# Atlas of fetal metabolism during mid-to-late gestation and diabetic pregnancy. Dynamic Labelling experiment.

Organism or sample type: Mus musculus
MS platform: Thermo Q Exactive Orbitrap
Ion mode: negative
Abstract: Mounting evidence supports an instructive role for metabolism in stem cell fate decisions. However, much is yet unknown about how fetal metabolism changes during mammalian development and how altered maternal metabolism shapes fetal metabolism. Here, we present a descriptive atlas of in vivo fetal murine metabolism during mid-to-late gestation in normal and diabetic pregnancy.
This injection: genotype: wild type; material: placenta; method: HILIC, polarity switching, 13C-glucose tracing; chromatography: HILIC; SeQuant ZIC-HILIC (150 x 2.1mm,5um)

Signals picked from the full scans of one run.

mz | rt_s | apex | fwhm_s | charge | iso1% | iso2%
497.7030 | 957 | 2.8e4 | 14 | - | - | -
150.9581 | 957 | 2.8e4 | 24 | - | - | -
188.9018 | 957 | 2.7e4 | 17 | - | - | -
362.7945 | 957 | 2.7e4 | 24 | - | - | -
643.6076 | 957 | 2.7e4 | 14 | - | - | -
280.8490 | 957 | 2.6e4 | 14 | - | - | -
694.5853 | 957 | 2.5e4 | 17 | - | - | -
556.6723 | 957 | 2.4e4 | 24 | - | - | -
224.8823 | 957 | 2.4e4 | 17 | - | - | -
563.6747 | 957 | 2.4e4 | 21 | - | - | -
134.9242 | 957 | 2.1e4 | 24 | - | - | -
715.5624 | 957 | 2.0e4 | 14 | - | - | -
326.8143 | 957 | 1.9e4 | 17 | - | - | -
192.9145 | 957 | 1.9e4 | 45 | - | - | -
639.6493 | 957 | 1.8e4 | 17 | - | - | -
236.8477 | 960 | 1.3e5 | 17 | - | - | -
570.6479 | 960 | 1.3e5 | 17 | - | - | -
750.5514 | 960 | 8.2e4 | 14 | - | - | -
790.5048 | 960 | 6.7e4 | 14 | - | - | -
926.4184 | 960 | 5.7e4 | 14 | - | - | -
314.8502 | 960 | 4.8e4 | 21 | - | - | -
888.4643 | 960 | 4.7e4 | 14 | - | - | -
706.5605 | 960 | 4.6e4 | 14 | - | - | -
872.4901 | 960 | 4.6e4 | 21 | - | - | -
240.8625 | 960 | 4.4e4 | 14 | - | - | -
150.9456 | 960 | 4.3e4 | 24 | - | - | -
636.6845 | 960 | 4.1e4 | 14 | - | - | -
160.9415 | 960 | 3.5e4 | 21 | - | - | -
692.5858 | 960 | 3.5e4 | 21 | - | - | -
159.0051 | 960 | 3.4e4 | 24 | - | - | -
572.6468 | 960 | 3.4e4 | 14 | - | - | -
736.5768 | 960 | 3.3e4 | 21 | - | - | -
812.5212 | 960 | 3.3e4 | 21 | - | - | -
930.4165 | 960 | 2.6e4 | 14 | - | - | -
84.0077 | 960 | 2.6e4 | 31 | - | - | -
792.5041 | 960 | 2.5e4 | 14 | - | - | -
144.9530 | 960 | 2.5e4 | 24 | - | - | -
222.0195 | 960 | 2.4e4 | 24 | - | - | -
914.4417 | 960 | 2.3e4 | 14 | - | - | -
408.7596 | 960 | 2.3e4 | 21 | - | - | -
812.5537 | 960 | 2.0e4 | 14 | - | - | -
546.6710 | 960 | 1.9e4 | 17 | - | - | -
464.7255 | 960 | 1.9e4 | 21 | - | - | -
117.9534 | 960 | 1.7e4 | 31 | - | - | -
523.7202 | 960 | 1.4e4 | 21 | - | - | -
984.3833 | 960 | 1.3e4 | 14 | - | - | -
912.4424 | 964 | 6.0e4 | 21 | - | - | -
910.4454 | 964 | 5.8e4 | 21 | - | - | -
734.5775 | 964 | 5.2e4 | 21 | - | - | -
690.5872 | 964 | 3.4e4 | 21 | - | - | -
830.4989 | 964 | 3.0e4 | 21 | - | - | -
754.5516 | 964 | 2.8e4 | 17 | - | - | -
696.6213 | 964 | 2.7e4 | 21 | - | - | -
828.5009 | 964 | 2.6e4 | 21 | - | - | -
638.6182 | 964 | 2.5e4 | 21 | - | - | -
705.5776 | 964 | 2.4e4 | 14 | - | - | -
698.6197 | 964 | 2.3e4 | 21 | - | - | -
292.1912 | 964 | 2.2e4 | 196 | - | - | -
836.5325 | 964 | 2.1e4 | 17 | - | - | -
658.6666 | 964 | 1.6e4 | 21 | - | - | -
756.5588 | 968 | 5.1e4 | 24 | - | - | -
696.5897 | 968 | 1.9e4 | 21 | - | - | -
107.0349 | 968 | 1.5e4 | 21 | - | - | -
536.7023 | 971 | 1.1e5 | 17 | - | - | -
618.6477 | 971 | 1.1e5 | 17 | - | - | -
482.7341 | 971 | 8.6e4 | 17 | - | - | -
538.7006 | 971 | 5.0e4 | 14 | - | - | -
580.6920 | 971 | 4.6e4 | 14 | - | - | -
464.7620 | 974 | 2.1e5 | 17 | - | - | -
235.1204 | 974 | 1.2e5 | 196 | 1 | 13 | -
520.7284 | 974 | 1.1e5 | 13 | - | - | -
602.6739 | 974 | 1.1e5 | 13 | - | - | -
344.8222 | 974 | 9.4e4 | 17 | - | - | -
400.7886 | 974 | 8.2e4 | 17 | - | - | -
325.8456 | 974 | 5.0e4 | 17 | - | - | -
522.7267 | 974 | 4.8e4 | 13 | - | - | -
529.7287 | 974 | 2.7e4 | 13 | - | - | -
118.0496 | 974 | 1.7e4 | 313 | - | - | -
504.7547 | 978 | 1.1e5 | 14 | - | - | -
488.7808 | 978 | 1.1e5 | 14 | - | - | -
262.8771 | 978 | 8.3e4 | 14 | - | - | -
269.8794 | 978 | 7.8e4 | 20 | - | - | -
570.7262 | 978 | 7.5e4 | 10 | - | - | -
391.8173 | 978 | 6.1e4 | 14 | - | - | -
384.8147 | 978 | 6.1e4 | 14 | - | - | -
450.7860 | 978 | 4.5e4 | 14 | - | - | -
431.8096 | 978 | 3.6e4 | 14 | - | - | -
482.7759 | 978 | 3.1e4 | 14 | - | - | -
304.8688 | 978 | 2.8e4 | 17 | - | - | -
344.8608 | 978 | 2.3e4 | 14 | - | - | -
298.8760 | 978 | 2.2e4 | 17 | - | - | -
360.8355 | 978 | 2.0e4 | 14 | - | - | -
409.9296 | 978 | 1.9e4 | 17 | - | - | -
210.9252 | 978 | 1.5e4 | 63 | - | - | -
224.0820 | 978 | 1.1e4 | 229 | - | - | -
178.9328 | 981 | 1.7e5 | 31 | - | - | -
375.8432 | 981 | 6.9e4 | 21 | - | - | -
554.7517 | 981 | 6.3e4 | 14 | - | - | -
309.8719 | 981 | 6.2e4 | 17 | - | - | -
368.8410 | 981 | 4.0e4 | 17 | - | - | -
